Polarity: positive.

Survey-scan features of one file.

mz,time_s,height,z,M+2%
157.082,174,1.7e1,-,-
114.973,174,1.4e1,-,-
130.966,175,4.8e1,-,-
179.130,175,1.1e1,-,-
243.130,176,4.9e1,-,-
135.099,177,4.0e1,-,-
328.193,177,2.7e1,-,-
145.928,177,1.8e1,-,-
351.067,177,1.7e1,-,-
115.964,180,1.4e1,-,-
112.011,181,1.2e1,-,-
136.059,183,1.9e1,-,-
302.199,184,2.2e1,-,-
253.114,186,6.6e1,-,-
186.955,187,2.8e1,-,-
111.982,187,1.4e1,-,-
375.201,187,1.2e1,-,-
234.016,188,5.0e1,-,-
135.100,188,4.5e1,-,-
114.966,188,1.7e1,-,-
112.955,189,1.0e1,-,-
158.001,190,1.3e1,-,-
111.014,190,2.4e1,-,-
157.077,191,1.5e1,-,-
192.058,192,2.1e1,-,-
483.049,193,3.2e1,-,-
111.017,194,2.7e1,-,-
249.070,194,2.5e1,-,-
113.059,194,1.4e1,-,-
140.041,194,1.0e1,-,-
111.978,194,1.4e1,-,-
186.953,197,2.9e1,-,-
157.995,198,1.3e1,-,-
277.115,199,2.8e1,-,-
111.980,200,1.5e1,-,-
112.963,200,1.1e1,-,-
300.196,201,2.4e1,-,-
727.174,201,1.4e1,-,-
154.984,202,1.1e1,-,-
190.047,203,2.3e1,-,-
347.126,203,2.1e1,-,-
599.149,203,3.5e1,-,-
186.953,204,3.8e1,-,-
111.020,204,2.9e1,-,-
110.015,205,1.3e1,-,-
130.967,207,4.2e1,-,-
159.957,207,1.4e1,-,-
114.970,208,1.6e1,-,-
128.949,208,5.2e1,-,-
130.964,208,5.0e1,-,-
757.178,210,1.8e1,-,-
377.172,210,1.2e1,-,-
757.196,211,1.9e1,-,-
145.927,211,1.5e1,-,-
436.161,213,2.5e1,-,-
163.096,213,2.0e1,-,-
117.089,214,3.7e1,-,-
127.073,214,3.2e1,-,-
702.189,214,3.0e1,-,-
334.033,214,4.9e1,-,-
457.104,214,2.9e1,-,-
111.016,214,2.9e1,-,-
112.959,214,1.1e1,-,-
436.168,216,4.0e1,-,-
675.058,216,1.6e1,-,-
924.127,216,1.3e1,-,-
1215.189,217,5.2e1,-,-
635.052,217,4.1e1,-,-
1163.264,217,3.5e1,-,-
680.054,217,3.3e1,-,-
564.126,217,2.6e1,-,-
338.545,217,1.8e1,-,-
114.965,217,1.2e1,-,-
635.543,217,1.1e1,-,-
586.458,217,1.8e1,-,-
113.964,218,4.9e1,-,-
436.163,218,3.9e1,-,-
501.101,219,2.5e1,-,-
369.115,219,1.3e1,-,-
112.016,220,1.4e1,-,-
112.956,220,1.3e1,-,-
845.188,220,1.6e1,-,-
113.961,221,5.6e1,-,-
147.038,221,2.2e1,-,-
243.043,223,6.9e1,-,-
221.060,223,2.2e1,-,-
402.164,223,1.6e1,-,-
437.190,224,4.4e1,1,-
743.196,224,2.4e1,-,-
130.965,225,5.1e1,-,-
186.956,226,2.9e1,-,-
410.182,226,1.7e1,-,-
743.186,227,3.8e1,-,-
451.118,227,2.8e1,-,-
597.145,228,6.8e1,1,-
1215.207,228,6.7e1,-,-
680.056,228,6.7e1,-,-
113.965,228,3.7e1,-,-
177.052,228,1.8e1,-,-
607.594,229,4.4e1,-,-
